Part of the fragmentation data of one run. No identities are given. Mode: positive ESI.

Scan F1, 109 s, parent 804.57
546.2755 4
548.2537 3
561.4058 4
620.3931 3
621.5051 47
622.6705 9
744.4088 4
745.5314 100
746.6051 18
760.2366 5

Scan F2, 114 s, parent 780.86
575.3120 6
597.4894 14
598.4019 5
651.5539 3
721.3823 100
722.5446 24

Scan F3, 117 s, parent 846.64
517.3821 15
602.4535 8
629.1677 9
630.5114 8
631.6266 17
644.7386 8
645.3694 11
663.2281 20
704.5887 11
733.7804 8
741.3811 11
759.5001 8
786.0629 100
786.8488 36
787.4968 98
788.4080 34
800.8705 14
803.6589 14

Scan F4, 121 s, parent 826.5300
642.2008 2
643.3610 6
757.5923 3
760.5837 2
765.8790 16
766.6288 58
767.4601 100
768.4497 12

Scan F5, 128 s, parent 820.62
630.0262 2
637.4159 11
638.3542 3
760.6831 16
761.4302 100
762.3704 21

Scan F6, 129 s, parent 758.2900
552.5551 4
573.6632 4
574.5151 16
575.6069 4
697.6078 15
698.4164 100
699.3430 22

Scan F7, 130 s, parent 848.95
405.1634 2
517.2843 3
518.3166 2
645.5532 3
646.4026 4
647.6086 5
658.4857 2
660.3818 2
664.7142 3
665.3824 5
666.3403 3
688.1873 3
705.4921 2
773.4343 4
780.6311 6
788.2858 17
789.4078 100
790.3893 36

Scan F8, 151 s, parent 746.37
320.1344 2
386.3391 2
489.3766 3
562.3145 3
623.6431 6
669.8194 3
685.2853 11
686.3298 100
687.3447 48
703.4886 16

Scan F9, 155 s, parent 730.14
523.4528 2
545.4802 13
546.4106 5
669.3677 100
670.3878 39
671.3425 9

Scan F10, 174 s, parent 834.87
649.5923 4
650.5170 21
651.5179 14
652.5688 5
747.5203 6
748.7242 4
757.5706 3
773.3243 6
774.4114 100
775.4866 53
776.4630 18

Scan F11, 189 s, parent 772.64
589.2525 3
711.6759 5
712.5696 32
713.4059 100
714.4657 12
729.4191 3

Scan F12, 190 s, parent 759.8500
502.0272 2
573.6996 5
574.6399 3
575.4669 13
576.6832 3
698.6031 24
699.4011 100
700.4017 24
701.4974 3

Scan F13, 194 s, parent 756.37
500.3573 2
551.4840 6
572.2570 3
573.4731 30
695.6880 7
696.5986 21
697.4425 100

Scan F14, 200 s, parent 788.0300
536.6587 3
545.7605 2
581.7683 3
602.4745 2
603.5356 9
605.5729 6
645.6484 9
646.4526 9
647.5157 11
663.5659 3
723.9622 3
726.5441 16
727.4910 100
728.5341 61
729.4897 17
743.2853 17
744.6146 14
745.4839 21

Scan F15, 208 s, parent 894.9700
723.6503 4
754.4407 11
755.1820 4
756.5798 8
768.4886 4
781.9548 15
782.5582 100
783.5315 44
807.3258 8
808.4720 5
811.5281 18
812.5334 10
813.3583 3
825.6981 7
826.6742 7
836.6151 3
837.6891 4
845.6228 5

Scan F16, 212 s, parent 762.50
413.4062 21
415.5058 17
438.9421 11
441.3336 37
480.3749 35
506.4849 23
587.6152 18
621.5730 12
679.7418 13
681.0277 12
692.5491 10
694.4183 23
702.0919 100
703.1768 56
716.9158 13
718.4556 12
719.4502 25
729.9646 14

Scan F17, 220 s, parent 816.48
465.2514 4
561.2432 3
632.3332 3
674.5974 6
675.3835 2
697.4606 7
741.3550 4
742.4723 5
747.5142 2
755.6389 23
756.4497 97
757.4462 100
758.6010 28
764.4276 4
765.5768 4
772.4785 13
773.4895 9
774.5002 3

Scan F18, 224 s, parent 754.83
549.4724 3
571.4128 28
572.4602 8
695.3474 100
696.3925 26

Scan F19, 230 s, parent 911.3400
754.5471 18
756.6066 38
757.4912 42
772.1576 20
782.5983 63
783.7347 34
784.4701 32
798.3889 99
799.4171 45
823.6022 36
824.2711 27
825.4191 100
826.7020 28
841.3726 27
842.5326 23
851.8462 30
852.5599 36
854.5522 29

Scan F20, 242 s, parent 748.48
409.1230 5
463.2465 17
464.3427 9
465.2650 10
491.5071 8
614.0959 16
623.5282 11
625.5409 7
648.5415 6
649.5964 32
650.7041 14
662.8181 9
687.3201 12
688.3607 100
689.3026 26
703.9330 24
704.5834 82
705.4065 22

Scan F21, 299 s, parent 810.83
526.4619 2
605.6848 3
626.6255 14
627.5140 38
628.5727 14
728.3400 19
729.5629 5
749.8284 11
750.4725 48
751.4828 100
752.4213 41

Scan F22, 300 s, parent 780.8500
575.4937 2
576.6184 2
597.4554 30
598.5828 14
720.7587 12
721.4108 100
722.4508 30

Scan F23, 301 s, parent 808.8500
487.4549 16
525.9439 12
604.7028 6
623.3678 5
625.4151 100
626.5264 32
691.5890 3
726.4606 17
727.5461 4
748.5409 20
749.5201 98
750.4314 42
765.3748 19
775.8094 10
783.5397 9

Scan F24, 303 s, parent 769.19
490.3558 2
529.5623 3
538.0072 2
563.4176 5
564.5063 3
673.6539 2
709.4454 100
710.4564 50
711.8593 3
725.7384 2
731.3292 2
754.5046 16
756.4371 12

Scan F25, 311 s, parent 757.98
551.4290 5
552.4417 2
573.4733 18
574.5381 9
697.4113 100
698.4323 47
699.4714 9

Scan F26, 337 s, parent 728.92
523.2390 4
545.3711 30
546.4309 13
668.7446 18
669.4065 100
670.4767 44

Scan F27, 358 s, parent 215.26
83.2142 7
84.2185 84
96.1954 7
112.3858 16
127.1825 61
129.0293 100
136.4588 8
137.5339 38
141.3655 97
144.3316 23
151.3723 28
155.2419 8
156.3885 17
157.4571 24
170.2379 13
182.2470 10
184.2438 8
198.9644 31

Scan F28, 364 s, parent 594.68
180.2213 9
249.3110 10
277.3473 11
307.2561 18
339.2487 9
435.2588 15
444.9586 15
453.1888 12
477.2282 9
505.3906 8
521.4718 25
533.2095 28
535.1524 100
551.2433 21
552.2285 13
560.3579 17
563.4919 39
577.4633 18

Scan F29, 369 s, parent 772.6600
589.2208 4
711.8517 9
712.5851 55
713.4637 100
714.4664 21
729.5378 4

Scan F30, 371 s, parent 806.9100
621.4835 4
622.4755 19
623.4623 27
624.4977 9
665.0371 3
746.3252 100
747.4366 76
748.3835 21
762.5090 3
763.3922 9
764.3760 2
782.2974 3

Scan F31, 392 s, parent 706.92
416.3922 10
449.5460 14
523.6521 8
558.5485 7
561.4262 9
566.1820 11
567.1233 32
572.5923 11
587.3058 11
605.0804 9
629.1071 15
642.4781 14
646.4363 100
647.3929 80
648.2595 11
672.4019 62
673.4703 20
675.6179 16

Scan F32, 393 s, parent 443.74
287.3049 3
313.1744 2
399.1303 100
400.2047 41
401.3677 8
413.2092 8
414.3330 9
415.3407 2
425.3682 2
426.2234 2

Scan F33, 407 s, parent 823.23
637.0151 2
638.3832 8
639.3353 8
640.4100 3
754.4432 5
762.3407 100
763.4296 99
764.5255 33
779.4154 2

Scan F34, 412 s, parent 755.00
549.4789 4
571.4282 29
572.5450 10
695.3621 100
696.3674 26

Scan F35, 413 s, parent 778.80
413.1519 7
437.3887 4
478.3022 4
495.3140 4
504.6596 5
522.5279 10
594.3385 16
595.4420 68
596.4678 5
701.4520 5
705.2004 5
713.5262 6
718.6605 45
719.4701 100
720.4326 40
735.4451 29
746.4873 9
752.7030 4

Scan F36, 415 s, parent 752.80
360.2156 3
361.3555 3
439.2313 13
477.3640 4
494.4753 5
547.4340 8
556.2931 4
569.5803 53
570.5851 10
600.4239 5
613.8021 10
620.6881 8
628.6906 7
663.8333 5
685.9307 5
692.7609 46
693.3839 100
694.4722 83

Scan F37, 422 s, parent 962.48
319.0798 28
463.5132 4
564.2197 6
723.3016 16
724.8058 4
774.6432 10
780.5020 17
781.4141 9
782.5251 100
783.5885 50
784.3535 10
810.9446 11
830.6368 5
845.9327 7
848.1700 5
902.6722 11
903.4906 15
926.0184 5

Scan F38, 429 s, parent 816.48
491.4560 3
559.3796 5
587.3964 7
615.4241 5
632.4868 5
633.4320 8
658.4131 8
674.6132 10
675.6262 9
711.9481 3
755.7214 16
756.5856 48
757.5026 100
758.5022 25
772.3820 23
773.4886 13
774.5848 6
782.0709 4

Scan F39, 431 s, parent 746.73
386.3378 2
463.3590 5
562.3416 3
621.4325 4
685.5631 17
686.3529 100
687.3514 47
688.0959 5
688.7329 3
702.7385 2
703.3961 20
704.3612 12

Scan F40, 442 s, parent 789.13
441.1605 6
506.3599 18
517.0420 5
523.9320 5
605.6571 5
646.6586 16
647.5406 47
648.4758 26
661.7377 5
665.6884 6
691.3663 5
727.5603 19
728.4382 79
729.4650 100
730.5527 33
744.5314 27
745.4236 90
746.3873 35

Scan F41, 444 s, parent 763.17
415.2559 14
441.3576 21
479.5704 14
480.3998 11
484.0448 5
506.2875 33
573.5516 6
617.6626 6
621.4971 40
622.5111 13
665.6229 5
701.5161 5
702.4757 9
703.5440 17
704.6802 5
719.3871 100
720.4235 36
731.7006 6

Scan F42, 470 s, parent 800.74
616.4540 6
617.3705 2
739.6753 19
740.4624 100
741.4525 57
742.5074 13
757.0504 4

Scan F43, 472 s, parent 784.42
578.6031 3
599.6667 6
600.4813 23
601.5651 8
723.4980 13
724.4109 100
725.4364 43

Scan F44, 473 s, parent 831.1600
500.2798 9
501.1963 7
613.3345 8
629.3799 12
647.4445 36
648.4701 24
670.4875 6
672.2578 11
688.2780 7
700.2445 8
756.4241 9
757.4424 7
769.7516 8
770.5186 34
771.4603 100
772.4988 42
773.5554 6
787.3986 6

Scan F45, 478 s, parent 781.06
575.4553 5
597.4409 41
598.5341 18
720.9069 35
721.5098 100
722.3845 41

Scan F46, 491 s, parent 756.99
551.5749 4
572.5951 8
573.4631 20
574.5546 6
696.3384 33
697.4073 100
698.4125 25

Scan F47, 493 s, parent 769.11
563.4943 6
564.4573 3
585.3329 9
586.2909 3
708.7777 19
709.4941 100
710.4633 42
724.2809 4
725.4281 12
726.4183 5
754.3739 10

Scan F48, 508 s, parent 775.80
383.1240 4
389.4493 3
492.2032 3
509.2820 5
591.2122 4
593.2933 3
611.2153 3
633.7190 10
635.6011 4
652.3354 5
664.5261 3
714.2430 11
715.3104 100
716.3335 30
717.3625 5
731.4734 74
732.4657 31
733.5250 25

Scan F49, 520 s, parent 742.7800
537.4159 4
558.4142 4
559.4545 10
560.5040 2
600.4340 9
681.7355 11
682.4677 69
683.4067 100
684.5348 30
698.4369 20
699.4717 14
700.3551 4

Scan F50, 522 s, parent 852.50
667.1476 13
669.5933 18
724.2675 9
752.3728 11
754.7228 13
763.6384 11
764.5472 67
765.4104 14
766.4268 15
770.1858 26
775.9713 10
780.6841 12
783.0126 54
784.1672 11
792.3936 100
793.5902 40
794.5369 40
810.3914 16

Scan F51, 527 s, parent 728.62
523.4594 5
544.5609 3
545.4442 23
546.4875 6
668.3257 12
669.4034 100
670.3901 22
684.4156 2

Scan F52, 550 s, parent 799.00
615.2029 5
738.5096 10
739.4143 100
740.4037 33
755.5062 3

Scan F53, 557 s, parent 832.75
613.6172 3
614.3243 4
642.9166 2
647.6008 3
648.5147 9
649.5010 33
650.6376 14
672.4403 3
673.4384 3
689.3881 3
701.4342 3
757.6217 4
758.6188 2
771.7078 5
772.4073 31
773.4208 100
774.5406 41
785.5649 4

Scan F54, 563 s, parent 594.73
395.0739 18
423.2881 11
465.4813 13
505.3573 13
518.3884 12
526.2001 11
533.4135 11
534.2666 13
535.2944 100
536.3191 30
547.2548 19
548.2632 10
549.9833 43
551.1748 38
552.2058 20
563.2727 12
575.4719 23
577.3903 10

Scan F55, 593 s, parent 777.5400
379.2390 11
504.7707 8
522.2689 32
594.3373 9
595.4088 21
635.6875 10
637.0427 8
652.5442 9
691.7751 8
717.3773 72
718.5562 18
719.4883 30
733.5411 100
734.6301 29
735.4679 26
758.6429 13
760.4064 24
763.5476 18

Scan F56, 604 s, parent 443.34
399.1798 100
400.1553 22
413.2055 11
414.2946 5
415.4117 4
427.3782 3

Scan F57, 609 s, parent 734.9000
388.3123 57
477.0995 83
478.2424 100
479.1600 54
493.7832 54
573.6611 56
575.4233 46
593.2456 44
594.4736 40
611.5425 47
614.4841 60
629.7874 47
635.3434 40
674.3433 95
675.6919 80
703.5132 69
716.5902 59
718.3766 35

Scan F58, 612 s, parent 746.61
386.3608 4
463.2689 11
478.1606 2
481.3866 4
562.1882 3
605.5549 11
606.5769 2
621.4701 8
622.4510 3
623.3575 4
647.6537 2
685.6274 6
686.4056 47
687.4132 22
703.3883 100
704.4036 20

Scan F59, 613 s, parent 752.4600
547.5013 3
569.5359 38
627.5223 3
628.5352 2
692.4774 16
693.3895 100
708.4049 4
709.4894 5

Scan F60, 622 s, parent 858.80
642.6846 7
658.5324 4
674.6993 11
675.5370 25
676.4568 4
717.3787 6
757.6976 4
770.4873 43
771.5178 23
772.4388 7
782.3351 14
783.1216 5
783.7537 6
785.5292 7
798.3693 46
799.5580 100
800.5569 39
839.3279 5

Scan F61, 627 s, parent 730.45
413.0964 4
509.4702 4
524.5378 9
546.5040 13
547.3151 9
669.2006 18
670.4015 100
671.4103 35
672.5488 8
701.9119 4

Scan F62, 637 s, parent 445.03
149.0279 2
317.3286 4
330.6713 2
363.1609 3
385.0477 2
399.2666 20
400.1718 100
401.1713 31
402.3350 8
414.1870 20
415.2504 6
416.3923 5
417.2235 4
426.4613 2
427.7275 4

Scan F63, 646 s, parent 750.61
390.3133 18
412.3046 7
465.2169 8
478.1966 8
494.1539 8
567.5436 18
609.7101 10
625.4365 35
626.4492 15
690.2001 25
691.3362 92
692.4575 12
705.5593 18
706.4931 48
707.4346 100
708.5115 17
718.3889 7
732.6278 15

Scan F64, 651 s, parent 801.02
616.2513 5
739.4796 13
740.3973 100
741.3801 52
742.4603 14

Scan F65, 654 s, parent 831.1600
388.1040 4
613.2139 4
629.2827 3
646.5358 8
647.5427 29
648.6165 11
672.4637 4
688.3274 4
755.3527 3
756.4294 6
757.5425 5
769.7097 4
770.4352 31
771.4122 100
772.4427 43
773.6249 5
787.4049 7
788.5479 4

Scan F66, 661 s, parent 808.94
624.3640 3
625.4030 26
626.5585 12
747.9679 9
749.3563 100
750.5428 32
764.3512 4

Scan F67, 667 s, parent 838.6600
365.3781 6
374.3909 6
490.7665 8
555.3013 8
653.5671 6
654.5456 8
697.5552 14
751.4139 19
756.6038 9
762.6351 11
777.8818 11
778.6117 100
779.5127 65
780.4816 9
781.3728 5
795.4648 17
796.6017 7
804.8372 7

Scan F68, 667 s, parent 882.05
752.2958 14
754.5226 48
756.4377 24
770.6162 49
782.6718 21
793.3904 97
794.4108 49
795.5934 61
798.3842 100
799.5344 36
800.5902 26
804.2455 21
806.5685 20
808.6455 40
821.2251 23
822.5488 17
823.5320 24
824.4993 34

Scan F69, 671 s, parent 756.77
551.4991 5
571.5544 3
572.4922 8
573.4681 27
574.5461 6
695.7700 9
696.6653 57
697.4342 100
698.4446 18

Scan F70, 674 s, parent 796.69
613.1765 6
614.4094 3
736.6365 20
737.4181 100
738.3772 28
753.4523 9
754.4836 5

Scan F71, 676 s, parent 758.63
552.4867 3
573.5134 3
574.4846 15
575.5117 4
698.3365 100
699.4135 24

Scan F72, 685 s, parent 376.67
221.0946 33
249.2091 76
250.2005 65
261.2395 81
277.0721 90
286.1455 52
287.2499 35
289.1614 60
317.1030 94
318.3259 80
319.2129 94
321.1158 81
331.1466 63
343.2921 68
345.2793 45
357.2066 77
358.2186 100
359.3129 91

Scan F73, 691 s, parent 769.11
563.5080 4
585.4625 6
627.5283 5
709.3760 100
710.4460 38
724.6832 7
725.5007 13
726.4777 6

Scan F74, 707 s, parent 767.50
349.2469 2
441.3949 4
512.2750 2
561.5505 3
583.4713 5
603.5875 3
625.4554 33
626.5302 6
638.4769 2
643.5570 5
707.3760 83
708.4484 19
709.3256 4
723.4178 100
724.4933 20
725.4663 11

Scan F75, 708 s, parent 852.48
524.3960 8
568.1404 29
569.2778 17
667.4316 8
669.5880 16
754.4628 14
764.5120 26
765.6394 17
770.5128 19
778.5359 13
782.7753 29
783.5681 73
784.6179 40
791.2943 40
792.5021 100
793.5134 74
794.6970 37
809.6188 13

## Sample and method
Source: Mus musculus
Acquired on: LTQ FT
Study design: Mouse embryo tissue sections at embryonic day 12.5 or 15.5 were analysed by nanoDESI mass spectrometry with data-dependent MS/MS. Different embryonic regions (spinal cord, motor pool, limb, abdomen, trunk) and solvents were sampled, covering phospholipids and small metabolites.
Material: motor pool tissue section
Dataset: mouse embryo tissue section nanoDESI data dependent collection
